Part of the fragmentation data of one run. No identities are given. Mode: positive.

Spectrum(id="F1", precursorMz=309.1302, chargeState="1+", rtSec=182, peakList=[(53.912,4),(59.008,4),(81.070,5),(85.100,4),(109.065,7),(137.059,4),(143.084,5),(147.044,7),(161.060,7),(227.058,9),(244.058,7),(249.091,6),(277.086,10),(281.066,7),(309.129,100)])

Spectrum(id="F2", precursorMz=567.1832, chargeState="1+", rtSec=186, peakList=[(52.907,3),(68.887,3),(152.942,4),(175.037,69),(537.177,4),(567.183,100)])

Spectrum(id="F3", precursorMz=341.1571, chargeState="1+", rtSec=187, peakList=[(137.060,29),(161.060,7),(175.075,2),(187.075,11),(189.090,3),(217.086,9),(227.059,37),(231.081,2),(245.069,82),(263.080,32),(263.106,5),(264.847,2),(291.100,13),(301.095,100),(311.130,3),(319.106,40),(323.126,3),(341.159,86)])

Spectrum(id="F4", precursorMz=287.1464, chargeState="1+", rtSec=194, peakList=[(107.085,3),(121.101,3),(157.100,3),(159.080,18),(163.075,3),(167.033,6),(167.085,3),(171.080,3),(185.095,3),(195.080,4),(227.059,9),(227.106,11),(241.159,8),(245.070,31),(246.072,10),(255.100,4),(263.080,13),(264.041,3),(264.082,3),(269.135,72),(270.137,3),(287.145,100)])

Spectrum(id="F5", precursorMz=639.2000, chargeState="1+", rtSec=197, peakList=[(108.121,7),(201.051,7),(205.047,26),(291.085,11),(294.810,8),(365.102,23),(383.111,8),(385.126,27),(414.127,9),(415.137,23),(418.348,7),(429.117,25),(443.131,24),(444.139,100),(445.146,32),(639.204,94)])

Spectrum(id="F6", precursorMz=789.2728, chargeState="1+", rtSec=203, peakList=[(69.083,5),(84.872,5),(164.827,5),(175.036,100),(178.079,6),(257.029,6),(399.141,11),(409.124,12),(422.068,7),(628.351,8),(672.903,7),(789.280,10)])

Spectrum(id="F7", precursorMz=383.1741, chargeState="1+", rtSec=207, peakList=[(211.063,8),(229.075,100),(230.078,7),(247.085,34),(252.090,3),(365.193,2)])

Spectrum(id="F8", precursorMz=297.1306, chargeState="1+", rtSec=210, peakList=[(56.965,4),(131.085,6),(195.117,8),(229.074,6),(232.928,7),(233.068,9),(237.091,5),(251.079,6),(251.179,28),(265.084,18),(265.107,19),(279.297,5),(297.134,100)])

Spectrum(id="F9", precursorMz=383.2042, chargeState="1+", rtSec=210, peakList=[(199.064,2),(211.064,5),(229.075,66),(230.079,4),(247.085,24),(365.195,4),(383.206,100)])

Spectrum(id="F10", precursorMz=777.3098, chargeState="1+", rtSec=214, peakList=[(121.073,2),(159.042,100),(175.037,56),(175.957,2),(176.040,2),(204.075,3),(211.873,2),(219.063,4),(276.703,2),(313.970,2),(386.126,3),(397.163,18),(429.152,2),(474.672,2),(507.083,3),(777.314,10)])

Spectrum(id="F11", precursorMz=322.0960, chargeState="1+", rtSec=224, peakList=[(56.965,11),(91.054,2),(95.086,2),(179.106,2),(237.080,9),(241.074,4),(253.075,12),(255.090,35),(259.086,17),(263.059,6),(273.101,8),(277.096,12),(281.069,51),(282.074,4),(289.085,2),(299.080,100),(300.083,8),(305.173,4),(317.090,50),(318.095,4),(322.097,2)])

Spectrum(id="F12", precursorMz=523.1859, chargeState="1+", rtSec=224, peakList=[(137.060,5),(147.044,8),(161.060,6),(179.070,24),(203.070,2),(237.080,6),(253.074,4),(255.090,23),(263.060,4),(273.101,6),(281.069,35),(299.080,100),(300.083,6),(317.091,55),(322.096,2),(523.180,13)])

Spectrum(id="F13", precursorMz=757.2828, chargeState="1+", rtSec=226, peakList=[(63.019,2),(74.097,2),(88.083,2),(140.068,49),(202.153,3),(245.078,4),(294.085,29),(295.095,3),(325.105,100),(326.106,10),(382.138,3),(455.168,24),(497.260,3)])

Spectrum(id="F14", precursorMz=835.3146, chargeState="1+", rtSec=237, peakList=[(175.037,100),(176.040,5),(189.052,8),(205.047,70),(206.051,5),(218.055,4),(232.071,2),(415.139,6),(425.158,9),(429.152,7),(455.168,24),(456.172,4),(835.312,5)])

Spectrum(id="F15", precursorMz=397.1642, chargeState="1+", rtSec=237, peakList=[(107.049,4),(133.065,4),(137.060,100),(151.075,16),(159.080,4),(161.059,13),(187.075,5),(191.070,5),(197.097,4),(199.075,5),(213.091,23),(215.107,4),(225.091,14),(243.101,17),(273.112,68),(307.096,5),(319.095,5),(351.123,16),(354.146,16),(367.154,5),(379.156,17),(397.169,80)])

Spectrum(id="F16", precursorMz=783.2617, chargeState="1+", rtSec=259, peakList=[(53.970,3),(60.960,3),(293.088,4),(294.087,9),(325.104,100),(367.728,4),(408.119,23),(481.149,22),(631.857,5)])

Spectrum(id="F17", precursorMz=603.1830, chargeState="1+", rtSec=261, peakList=[(51.923,4),(77.912,5),(82.017,5),(83.051,5),(201.052,10),(209.945,6),(272.974,5),(378.108,11),(393.094,28),(408.117,100),(409.124,21),(443.141,6),(603.179,59)])

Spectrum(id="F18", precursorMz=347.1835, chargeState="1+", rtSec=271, peakList=[(107.085,1),(147.080,1),(179.068,1),(187.111,1),(201.091,18),(202.094,1),(213.091,2),(213.126,1),(227.107,3),(241.159,2),(269.189,2),(283.169,4),(287.199,1),(301.180,3),(329.174,44),(329.208,2),(330.178,6),(347.183,100)])

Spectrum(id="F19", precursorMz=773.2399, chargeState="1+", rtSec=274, peakList=[(55.039,3),(108.064,4),(175.036,11),(205.047,100),(232.070,6),(243.101,4),(270.870,5),(358.221,4),(378.041,5),(429.151,18),(478.518,4),(533.782,4),(580.678,4)])

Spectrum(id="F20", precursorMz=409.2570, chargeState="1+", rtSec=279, peakList=[(92.913,1),(125.096,1),(132.828,1),(267.091,3),(285.101,2),(369.193,4),(387.204,1),(391.206,1),(405.157,1),(409.260,100)])

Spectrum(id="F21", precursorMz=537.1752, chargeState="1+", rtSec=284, peakList=[(56.918,4),(79.902,3),(121.028,51),(125.096,5),(167.071,17),(216.859,4),(225.075,5),(245.081,80),(272.201,5),(290.211,100),(291.214,35),(349.200,7),(354.029,4),(367.118,7),(399.144,4)])

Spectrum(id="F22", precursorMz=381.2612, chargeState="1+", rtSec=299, peakList=[(55.018,2),(57.891,2),(75.056,2),(81.070,2),(93.070,3),(95.049,2),(95.085,4),(107.085,4),(119.085,5),(121.101,3),(125.096,4),(135.079,3),(135.117,3),(153.091,2),(179.107,3),(193.085,2),(195.098,4),(211.093,2),(223.094,4),(253.104,5),(295.116,3),(381.262,100)])

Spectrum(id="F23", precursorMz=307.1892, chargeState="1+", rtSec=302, peakList=[(71.086,12),(79.054,11),(81.070,17),(91.054,12),(93.070,15),(95.085,17),(99.080,12),(105.070,11),(107.049,18),(107.086,19),(109.101,13),(111.080,11),(119.085,11),(123.081,15),(131.085,11),(163.112,24),(191.107,18),(205.122,46),(243.174,12),(271.169,19),(289.179,69),(307.188,100)])

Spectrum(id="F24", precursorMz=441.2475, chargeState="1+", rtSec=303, peakList=[(55.055,20),(67.055,26),(69.034,7),(79.054,11),(81.070,24),(83.085,30),(91.054,27),(93.070,18),(97.101,87),(105.070,29),(107.086,77),(109.101,84),(123.081,10),(125.096,73),(133.101,100),(151.112,65),(169.122,8),(189.112,46),(227.128,30),(253.143,39),(423.237,10),(441.244,54)])

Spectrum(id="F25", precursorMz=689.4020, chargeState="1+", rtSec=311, peakList=[(71.001,5),(83.059,5),(84.089,5),(181.082,6),(275.875,6),(337.177,27),(355.188,100),(356.190,27),(357.203,77),(358.209,8),(398.821,7),(514.682,6),(605.585,7),(649.371,9)])

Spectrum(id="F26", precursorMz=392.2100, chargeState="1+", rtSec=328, peakList=[(56.965,4),(91.054,2),(159.194,2),(197.046,3),(211.064,4),(213.080,47),(217.073,3),(225.081,4),(229.075,83),(231.090,29),(241.073,5),(243.091,29),(247.085,31),(261.101,13),(300.196,3),(333.172,32),(350.150,3),(351.184,100),(352.187,5),(369.195,98),(370.198,5),(392.208,5)])

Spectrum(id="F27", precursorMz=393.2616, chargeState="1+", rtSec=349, peakList=[(71.086,2),(79.055,2),(81.070,4),(91.055,3),(93.911,2),(95.086,2),(97.101,2),(99.081,3),(109.102,2),(117.071,2),(119.087,2),(131.086,2),(229.076,3),(301.218,2),(319.227,2),(351.187,3),(353.203,2),(360.413,2),(371.209,2),(393.264,100)])

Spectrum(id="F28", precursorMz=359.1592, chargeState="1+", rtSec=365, peakList=[(187.112,6),(188.115,12),(189.118,9),(200.114,1),(271.197,1),(316.199,3),(317.202,16),(318.204,3),(359.159,100)])

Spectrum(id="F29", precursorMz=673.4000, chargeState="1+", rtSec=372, peakList=[(78.880,2),(83.086,3),(180.995,3),(217.082,3),(278.828,2),(323.196,3),(341.208,2),(355.186,100),(356.188,13),(363.191,23),(458.494,3)])

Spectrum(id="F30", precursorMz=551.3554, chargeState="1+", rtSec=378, peakList=[(67.054,10),(71.085,5),(79.055,6),(81.070,13),(83.085,8),(93.070,8),(95.085,16),(97.101,10),(99.081,6),(107.085,8),(109.101,10),(133.101,7),(235.043,7),(551.359,100)])

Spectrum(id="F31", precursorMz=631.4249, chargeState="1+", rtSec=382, peakList=[(317.178,50),(318.181,5),(335.189,100),(336.193,8),(353.200,19),(358.206,5)])

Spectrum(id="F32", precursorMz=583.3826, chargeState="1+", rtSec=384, peakList=[(67.055,6),(69.070,7),(93.069,8),(95.086,8),(97.101,8),(109.101,9),(189.112,9),(246.898,6),(285.319,7),(339.251,15),(366.064,10),(386.050,7),(395.277,13),(583.384,100)])

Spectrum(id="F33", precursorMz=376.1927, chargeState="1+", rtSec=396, peakList=[(72.937,5),(90.947,4),(331.134,6),(333.150,21),(335.166,100),(335.216,4),(336.169,10),(352.187,5),(353.177,31),(376.193,5)])

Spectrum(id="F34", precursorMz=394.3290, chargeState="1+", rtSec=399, peakList=[(91.054,2),(353.209,100),(354.212,19),(394.328,58)])

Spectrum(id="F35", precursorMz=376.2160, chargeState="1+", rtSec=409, peakList=[(335.189,31),(336.192,4),(353.200,100),(354.203,9),(371.211,18),(376.214,4)])

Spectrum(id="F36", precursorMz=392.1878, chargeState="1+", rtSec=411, peakList=[(67.055,2),(71.086,3),(72.937,3),(81.070,2),(321.152,3),(333.152,3),(349.148,12),(351.161,71),(352.166,8),(369.172,100),(370.176,11),(392.188,4)])

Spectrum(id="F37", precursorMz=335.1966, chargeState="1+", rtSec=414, peakList=[(55.055,30),(56.965,44),(69.070,38),(71.050,29),(81.070,54),(82.020,31),(93.069,35),(95.086,100),(119.086,55),(121.101,53),(131.086,35),(131.868,33),(147.117,43),(159.118,46),(307.194,35),(317.179,45)])

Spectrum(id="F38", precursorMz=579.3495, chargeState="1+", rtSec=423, peakList=[(67.055,7),(79.055,8),(81.070,15),(95.085,9),(109.101,9),(124.930,7),(183.138,9),(225.073,9),(225.110,11),(335.220,14),(349.737,7),(391.247,8),(431.203,7),(579.345,100)])

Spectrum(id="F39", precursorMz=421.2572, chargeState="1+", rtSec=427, peakList=[(57.070,25),(67.055,33),(71.086,54),(81.070,38),(94.005,30),(95.086,47),(107.085,38),(108.077,28),(109.101,57),(137.946,31),(165.054,43),(283.095,100)])

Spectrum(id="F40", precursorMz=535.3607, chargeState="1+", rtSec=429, peakList=[(67.055,6),(69.070,4),(75.903,5),(79.055,5),(81.070,8),(88.870,4),(95.085,10),(107.086,6),(137.060,6),(221.116,6),(237.110,11),(251.108,10),(319.222,8),(375.253,8),(405.019,6),(535.361,100)])

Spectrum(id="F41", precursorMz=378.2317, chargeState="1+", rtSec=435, peakList=[(56.965,4),(57.070,3),(89.059,3),(95.085,3),(192.196,2),(213.080,27),(215.113,2),(229.075,8),(231.090,19),(247.086,3),(293.126,2),(319.194,11),(325.206,2),(337.204,76),(338.208,4),(355.216,100),(356.219,9),(373.228,12),(378.231,3)])

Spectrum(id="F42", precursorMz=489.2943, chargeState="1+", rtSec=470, peakList=[(93.070,5),(94.034,4),(131.958,4),(138.168,4),(213.139,4),(249.849,5),(321.238,18),(337.177,47),(401.655,5),(489.294,100)])

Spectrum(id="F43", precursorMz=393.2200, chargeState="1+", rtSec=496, peakList=[(51.071,2),(55.055,3),(57.070,3),(60.007,2),(64.044,2),(69.070,3),(95.086,2),(107.085,3),(206.997,3),(263.320,3),(307.135,15),(309.151,22),(311.166,20),(327.162,16),(329.177,100),(330.182,5),(347.187,32),(352.191,4),(366.924,3)])

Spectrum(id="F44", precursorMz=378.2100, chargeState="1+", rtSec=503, peakList=[(55.935,2),(70.958,3),(71.930,2),(72.937,9),(90.948,3),(165.035,3),(179.106,2),(241.052,2),(255.068,4),(333.150,12),(335.166,65),(336.171,4),(337.182,100),(338.186,13),(353.178,8),(355.193,95),(355.238,2),(355.800,2),(356.195,9),(378.209,10)])

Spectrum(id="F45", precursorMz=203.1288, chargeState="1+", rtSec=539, peakList=[(72.937,8),(90.948,3),(112.967,3),(113.964,100),(131.974,44),(154.990,10)])

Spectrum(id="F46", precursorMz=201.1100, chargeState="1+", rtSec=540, peakList=[(57.070,40),(114.140,49),(117.959,48),(119.957,67),(125.961,47),(160.087,100),(177.957,53)])

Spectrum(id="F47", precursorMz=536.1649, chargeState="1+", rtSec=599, peakList=[(73.047,11),(91.057,27),(149.045,15),(167.055,47),(223.064,2),(225.043,4),(239.094,7),(281.051,11),(283.030,8),(299.061,100),(300.062,9),(344.976,13),(359.028,6),(415.036,8)])

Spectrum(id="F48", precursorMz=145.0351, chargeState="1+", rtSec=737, peakList=[(62.929,8),(78.997,3),(84.960,23),(97.008,10),(99.044,2),(102.970,4),(103.956,4),(104.008,3),(121.966,35),(122.019,100),(145.035,3)])

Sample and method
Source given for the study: C57BL/6N
Instrument: Q Exactive
Latitude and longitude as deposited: 42.06 N, 87.67 W
Extract: methanol-water (1:1)
Material: rodent bedding
Method: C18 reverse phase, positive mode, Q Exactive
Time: surgery
Title: ONR Primary - Stool
